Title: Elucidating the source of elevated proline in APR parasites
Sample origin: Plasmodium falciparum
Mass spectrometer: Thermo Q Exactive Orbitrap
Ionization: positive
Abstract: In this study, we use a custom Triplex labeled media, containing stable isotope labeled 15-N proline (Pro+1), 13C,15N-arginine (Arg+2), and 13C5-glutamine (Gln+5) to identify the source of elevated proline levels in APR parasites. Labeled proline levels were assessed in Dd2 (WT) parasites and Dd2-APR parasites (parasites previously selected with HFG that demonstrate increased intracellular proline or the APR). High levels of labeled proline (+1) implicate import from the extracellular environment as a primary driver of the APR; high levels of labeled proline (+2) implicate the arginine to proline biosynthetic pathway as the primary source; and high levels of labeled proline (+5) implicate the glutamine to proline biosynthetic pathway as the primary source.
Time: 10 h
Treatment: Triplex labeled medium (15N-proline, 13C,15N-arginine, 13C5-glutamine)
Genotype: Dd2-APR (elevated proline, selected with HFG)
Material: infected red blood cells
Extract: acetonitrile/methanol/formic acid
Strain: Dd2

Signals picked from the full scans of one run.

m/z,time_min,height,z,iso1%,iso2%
132.081,1.79,1.2e5,-,-,-
510.489,1.80,3.8e5,1,35,-
488.301,1.80,3.5e5,-,-,-
416.435,1.80,2.4e5,-,-,-
263.128,1.80,2.3e5,-,-,-
145.101,1.80,1.7e5,-,-,-
203.107,1.80,1.2e5,-,-,-
117.070,1.80,3.0e5,-,-,-
340.358,1.80,1.3e5,-,-,-
446.254,1.80,1.1e5,-,-,-
82.052,1.81,2.0e5,-,-,-
173.133,1.81,2.0e5,-,-,-
185.118,1.81,1.8e5,-,-,-
356.279,1.81,1.2e5,-,-,-
325.119,1.81,1.8e5,-,-,-
298.311,1.81,1.4e5,-,-,-
523.227,1.81,1.3e5,-,-,-
208.170,1.82,2.3e5,-,-,-
355.284,1.82,1.9e5,-,-,-
125.084,1.82,1.2e5,-,-,-
570.573,1.82,1.1e5,-,-,-
191.143,1.82,2.2e5,-,-,-
542.250,1.82,2.1e5,1,34,-
197.118,1.82,2.9e5,-,-,-
263.237,1.82,1.3e5,-,-,-
415.303,1.83,2.5e5,-,-,-
260.150,1.83,1.4e5,-,-,-
181.123,1.84,2.8e5,-,-,-
347.316,1.84,1.5e5,-,-,-
524.240,1.84,1.5e5,-,-,-
270.280,1.84,1.2e5,-,-,-
284.295,1.84,2.1e5,-,-,-
364.342,1.84,1.2e5,-,-,-
310.311,1.85,3.4e5,-,-,-
492.214,1.85,2.0e5,-,-,-
615.581,1.85,1.6e5,-,-,-
579.583,1.85,3.9e5,1,36,-
151.097,1.85,2.1e5,-,-,-
191.165,1.85,2.0e5,-,-,-
216.123,1.85,1.5e5,-,-,-
184.097,1.85,1.4e5,-,-,-
695.270,1.85,1.4e5,-,-,-
429.192,1.85,1.4e5,-,-,-
201.113,1.86,3.3e5,-,-,-
176.106,1.86,2.6e5,-,-,-
333.300,1.86,1.7e5,-,-,-
477.154,1.86,1.4e5,-,-,-
587.549,1.86,6.3e5,1,39,-
354.337,1.86,6.2e5,1,31,-
319.285,1.86,5.1e5,1,29,-
249.206,1.86,2.4e5,-,-,-
202.108,1.86,1.9e5,-,-,-
563.552,1.86,1.3e5,-,-,-
559.518,1.86,5.2e5,1,30,-
122.097,1.86,2.8e5,-,-,-
149.060,1.86,2.6e5,-,-,-
228.233,1.86,2.4e5,-,-,-
336.311,1.86,2.3e5,-,-,-
261.134,1.86,1.9e5,-,-,-
336.098,1.86,1.5e5,-,-,-
414.322,1.86,1.4e5,-,-,-
256.264,1.87,1.9e5,-,-,-
689.283,1.87,3.1e5,1,35,-
627.246,1.87,2.8e5,-,-,-
281.295,1.87,2.4e5,-,-,-
703.298,1.87,2.2e5,-,-,-
393.166,1.87,2.0e5,-,-,-
171.138,1.87,1.5e5,-,-,-
368.317,1.87,1.1e5,-,-,-
169.086,1.88,5.9e5,-,-,-
494.193,1.88,5.7e5,1,38,-
613.267,1.88,4.4e5,1,48,-
523.521,1.88,4.0e5,1,40,-
164.107,1.88,2.9e5,-,-,-
343.166,1.88,2.4e5,-,-,-
403.151,1.88,2.3e5,-,-,-
389.171,1.88,2.1e5,-,-,-
661.174,1.88,2.1e5,-,-,-
631.277,1.88,1.9e5,-,-,-
645.293,1.88,1.9e5,-,-,-
233.175,1.88,1.9e5,-,-,-
480.177,1.88,1.8e5,-,-,-
341.233,1.88,1.7e5,-,-,-
171.102,1.88,1.7e5,-,-,-
325.202,1.88,1.6e5,-,-,-
421.161,1.88,1.3e5,-,-,-
313.165,1.88,1.3e5,-,-,-
323.186,1.88,1.2e5,-,-,-
599.252,1.88,1.1e5,-,-,-
336.327,1.88,7.5e5,1,27,-
213.113,1.88,5.7e5,-,-,-
227.128,1.88,5.4e5,-,-,-
187.097,1.88,4.2e5,-,-,-
153.091,1.88,3.6e5,-,-,-
297.134,1.88,3.5e5,-,-,-
481.474,1.88,3.3e5,-,-,-
195.102,1.88,3.2e5,-,-,-
581.240,1.88,3.0e5,-,-,-
347.161,1.88,2.9e5,-,-,-
223.133,1.88,2.7e5,-,-,-
225.113,1.88,2.6e5,-,-,-
271.154,1.88,2.6e5,-,-,-
405.166,1.88,2.5e5,-,-,-
431.207,1.88,2.4e5,-,-,-
272.222,1.88,2.4e5,-,-,-
283.154,1.88,2.3e5,-,-,-
257.175,1.88,2.3e5,-,-,-
163.148,1.88,2.2e5,-,-,-
240.087,1.88,2.2e5,-,-,-
267.123,1.88,2.1e5,-,-,-
191.107,1.88,2.0e5,-,-,-
231.123,1.88,1.9e5,-,-,-
254.103,1.88,1.9e5,-,-,-
207.102,1.88,1.9e5,-,-,-
285.133,1.88,1.8e5,-,-,-
496.209,1.88,1.8e5,-,-,-
377.327,1.88,1.7e5,-,-,-
219.175,1.88,1.7e5,-,-,-
299.149,1.88,1.7e5,-,-,-
394.354,1.88,1.6e5,-,-,-
200.201,1.88,1.6e5,-,-,-
186.186,1.88,1.5e5,-,-,-
468.390,1.88,1.5e5,-,-,-
273.170,1.88,1.4e5,-,-,-
237.113,1.88,1.4e5,-,-,-
343.129,1.88,1.4e5,-,-,-
197.081,1.88,1.3e5,-,-,-
540.235,1.88,1.2e5,-,-,-
254.248,1.88,1.2e5,-,-,-
113.096,1.88,1.2e5,-,-,-
287.149,1.88,1.2e5,-,-,-
494.229,1.88,1.1e5,-,-,-
327.217,1.88,1.1e5,-,-,-
209.154,1.89,6.4e5,-,-,-
326.306,1.89,5.5e5,1,24,-
673.284,1.89,5.2e5,1,42,-
329.150,1.89,5.2e5,-,-,-
155.107,1.89,5.0e5,-,-,-
121.101,1.89,4.6e5,-,-,-
107.070,1.89,4.5e5,-,-,-
166.087,1.89,4.4e5,-,-,-
133.101,1.89,4.3e5,-,-,-
137.096,1.89,4.2e5,-,-,-
241.144,1.89,4.1e5,-,-,-
391.151,1.89,3.9e5,-,-,-
151.076,1.89,3.9e5,-,-,-
151.112,1.89,3.7e5,-,-,-
198.149,1.89,3.4e5,-,-,-
123.117,1.89,3.4e5,-,-,-
377.172,1.89,3.2e5,-,-,-
125.096,1.89,3.2e5,-,-,-
359.124,1.89,3.2e5,-,-,-
253.144,1.89,2.9e5,-,-,-
331.129,1.89,2.8e5,-,-,-
237.149,1.89,2.8e5,-,-,-
377.046,1.89,2.6e5,-,-,-
299.140,1.89,2.6e5,-,-,-
361.176,1.89,2.5e5,-,-,-
257.139,1.89,2.5e5,-,-,-
151.148,1.89,2.5e5,-,-,-
269.139,1.89,2.4e5,-,-,-
271.191,1.89,2.4e5,-,-,-
155.071,1.89,2.3e5,-,-,-
194.082,1.89,2.3e5,-,-,-
183.079,1.89,2.2e5,-,-,-
363.311,1.89,2.2e5,-,-,-
243.123,1.89,2.2e5,-,-,-
700.573,1.89,2.1e5,-,-,-
239.201,1.89,2.1e5,-,-,-
317.114,1.89,1.9e5,-,-,-
180.175,1.89,1.9e5,-,-,-
221.118,1.89,1.9e5,-,-,-
313.201,1.89,1.9e5,-,-,-
453.442,1.89,1.9e5,-,-,-
377.135,1.89,1.9e5,-,-,-
167.071,1.89,1.8e5,-,-,-
371.124,1.89,1.8e5,-,-,-
99.044,1.89,1.7e5,-,-,-
350.306,1.89,1.7e5,-,-,-
297.170,1.89,1.7e5,-,-,-
283.118,1.89,1.7e5,-,-,-
241.107,1.89,1.7e5,-,-,-
225.185,1.89,1.7e5,-,-,-
251.128,1.89,1.6e5,-,-,-
348.290,1.89,1.6e5,-,-,-
83.085,1.89,1.5e5,-,-,-
127.112,1.89,1.5e5,-,-,-
425.411,1.89,1.5e5,-,-,-
121.065,1.89,1.5e5,-,-,-
359.161,1.89,1.5e5,-,-,-
309.206,1.89,1.5e5,-,-,-
221.190,1.89,1.5e5,-,-,-
186.149,1.89,1.5e5,-,-,-
223.097,1.89,1.4e5,-,-,-
341.196,1.89,1.4e5,-,-,-
380.338,1.89,1.3e5,-,-,-
287.140,1.89,1.3e5,-,-,-
512.204,1.89,1.1e5,-,-,-
299.222,1.89,1.1e5,-,-,-
345.145,1.89,6.7e5,1,27,-
